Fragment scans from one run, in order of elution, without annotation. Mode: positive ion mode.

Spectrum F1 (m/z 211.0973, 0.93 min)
105.0326 12
106.0399 11
109.0967 15
111.0752 17
125.0972 14
149.0562 100
150.0654 17
177.9973 5
183.0111 8
195.1125 16
211.1000 70

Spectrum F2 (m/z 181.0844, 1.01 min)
97.9685 8
113.9459 8
123.0423 6
128.9718 4
145.0871 11
156.1344 7
165.0957 8
175.9934 6
176.1499 7
181.0819 100

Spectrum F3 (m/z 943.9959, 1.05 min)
233.0822 3
241.0730 7
276.9854 9
473.0217 8
478.0517 9
482.1434 6
506.0625 7
523.2440 3
544.8199 6
606.9500 10
658.9623 8
705.1575 4
941.1301 6
943.9916 100

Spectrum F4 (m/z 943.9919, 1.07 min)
164.9841 6
323.1868 8
330.7689 3
337.1096 6
483.0078 14
513.7828 3
525.8619 5
601.1824 8
610.2584 8
618.1553 6
659.4202 3
773.9550 3
805.0111 4
809.2001 3
828.4669 8
901.9565 3
943.9861 100

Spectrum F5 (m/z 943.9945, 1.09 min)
337.1048 72
429.2609 35
454.1249 100
559.9291 72
572.0933 54
710.2173 58
826.8384 31
884.7729 38

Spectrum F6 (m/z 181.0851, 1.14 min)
113.9505 15
123.0253 15
127.0698 16
139.0754 16
140.0835 10
159.9722 11
165.1140 15
181.0831 100

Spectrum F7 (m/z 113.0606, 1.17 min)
85.0650 7
95.0483 7
113.0615 100

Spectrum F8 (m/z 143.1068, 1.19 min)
85.0694 11
97.0815 7
97.0982 15
125.1011 24
126.0948 9
143.1101 100

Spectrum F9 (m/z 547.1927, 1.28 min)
105.0339 9
179.0699 7
233.0762 9
234.0738 6
246.9263 4
261.0918 5
287.8318 4
336.9884 13
337.0245 19
337.1060 100
337.3161 5
338.0172 7
338.1038 34
339.0609 6
339.1094 7
365.1097 6
365.1491 12
386.9339 6
387.1013 6
388.1025 7
389.0328 6
389.0977 10
390.0465 7
405.1193 5
407.0624 8
427.1173 8
513.1813 4
540.6036 6

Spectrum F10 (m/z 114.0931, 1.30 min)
113.0605 8
114.0916 100
114.1464 9
114.2064 5

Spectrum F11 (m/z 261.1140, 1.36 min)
86.0924 15
143.0960 7
143.1084 6
149.0930 9
162.0647 2
171.0888 14
180.0791 13
180.9217 3
181.0521 7
183.0040 10
196.9977 16
199.0699 5
205.0786 8
216.9229 9
217.0823 11
219.0815 8
231.9865 12
235.0881 10
235.1030 12
244.1182 8
261.1127 100

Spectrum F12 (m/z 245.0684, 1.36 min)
125.0848 8
199.0247 22
215.0344 12
217.0689 100
235.0381 26
235.0801 20
245.0666 37

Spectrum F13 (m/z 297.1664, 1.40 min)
91.0510 4
101.0607 4
136.0629 4
137.1367 7
164.1166 3
183.0229 4
183.0649 13
183.0998 100
184.1033 10
213.0570 4
245.2189 3
247.2457 6
251.2526 5
257.1556 4
257.2016 4
257.2336 11
261.2220 3
280.2260 4

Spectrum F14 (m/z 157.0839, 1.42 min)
97.0621 12
105.0664 11
111.0834 9
114.0907 7
139.0773 16
141.0938 6
157.0879 100

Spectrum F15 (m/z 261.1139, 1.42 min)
105.1098 8
107.1244 15
112.8775 5
132.1069 11
143.1122 12
144.0042 5
144.1197 14
161.9020 5
168.0483 12
223.2335 5
238.0366 15
243.0309 42
243.2214 3
261.1122 100

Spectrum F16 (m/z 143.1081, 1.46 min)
97.1006 14
98.0611 17
107.0613 15
114.1013 18
125.0444 10
125.0728 23
125.0941 67
143.1057 100

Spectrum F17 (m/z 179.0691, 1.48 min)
151.0443 2
161.0873 11
162.0549 6
179.0675 100

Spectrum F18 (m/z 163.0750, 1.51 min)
81.9356 6
104.9905 15
105.0361 70
122.0631 17
136.1145 9
139.9818 15
163.0729 100

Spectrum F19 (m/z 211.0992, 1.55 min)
102.9710 17
105.0293 40
109.0836 14
148.9976 9
149.0598 100
150.0362 12
195.1343 20

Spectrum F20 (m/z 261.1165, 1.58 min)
204.7621 41
209.1424 95
211.9137 73
215.0305 98
219.9908 93
221.0627 61
241.9814 95
244.1142 100
247.0487 25

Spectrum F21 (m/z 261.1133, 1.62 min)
102.0898 81
105.0011 100
183.0832 92
195.0641 32
205.0082 79
207.1336 64
219.0091 83
243.0333 78

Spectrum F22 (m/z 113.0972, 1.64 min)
82.9282 3
85.0173 10
113.0971 100

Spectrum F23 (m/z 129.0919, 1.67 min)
102.0607 10
111.0810 81
111.9476 5
129.0936 100

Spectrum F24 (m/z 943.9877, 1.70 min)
177.9674 5
250.7639 5
328.8803 11
337.0098 13
360.4256 5
435.0081 16
519.3086 5
545.9743 11
585.6692 5
598.2560 13
641.8872 12
655.3217 4
769.9424 9
777.0944 9
790.9721 9
943.9930 100

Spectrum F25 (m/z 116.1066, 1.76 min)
115.0719 5
116.0737 16
116.1066 100

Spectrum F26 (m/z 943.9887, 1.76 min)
163.0411 9
176.8765 3
255.1265 3
318.0094 8
321.2206 5
337.1067 8
368.4457 9
446.0689 6
541.3329 3
581.1634 7
597.9046 4
650.0167 6
677.9929 4
680.7467 3
734.9969 4
781.4048 7
872.6076 3
896.1738 8
940.9819 12
941.0276 12
943.9976 100

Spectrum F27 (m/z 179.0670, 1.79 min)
109.0661 14
127.0097 11
138.0929 12
179.0696 100

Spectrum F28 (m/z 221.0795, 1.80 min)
85.0288 58
146.0932 21
163.0727 100

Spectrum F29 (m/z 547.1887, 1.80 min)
233.0530 5
233.0806 12
234.0776 5
244.0821 6
247.9432 6
271.0839 3
331.2052 3
337.0618 17
337.1036 100
338.1046 13
365.1323 6
366.1270 5
367.1373 4
387.1543 5
407.0557 5
408.0763 4

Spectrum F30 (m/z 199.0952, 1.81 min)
95.0499 79
106.0402 75
110.0672 100
122.0325 96
139.0646 67
151.9253 25
153.0625 68
170.0524 62
181.1250 86
182.0960 36

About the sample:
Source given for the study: environmental samples
Instrument: maXis
Material: soil swab near human cadaver
Method: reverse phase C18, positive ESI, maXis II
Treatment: cadaver decomposition
Setting: temperate forest facility
Dataset: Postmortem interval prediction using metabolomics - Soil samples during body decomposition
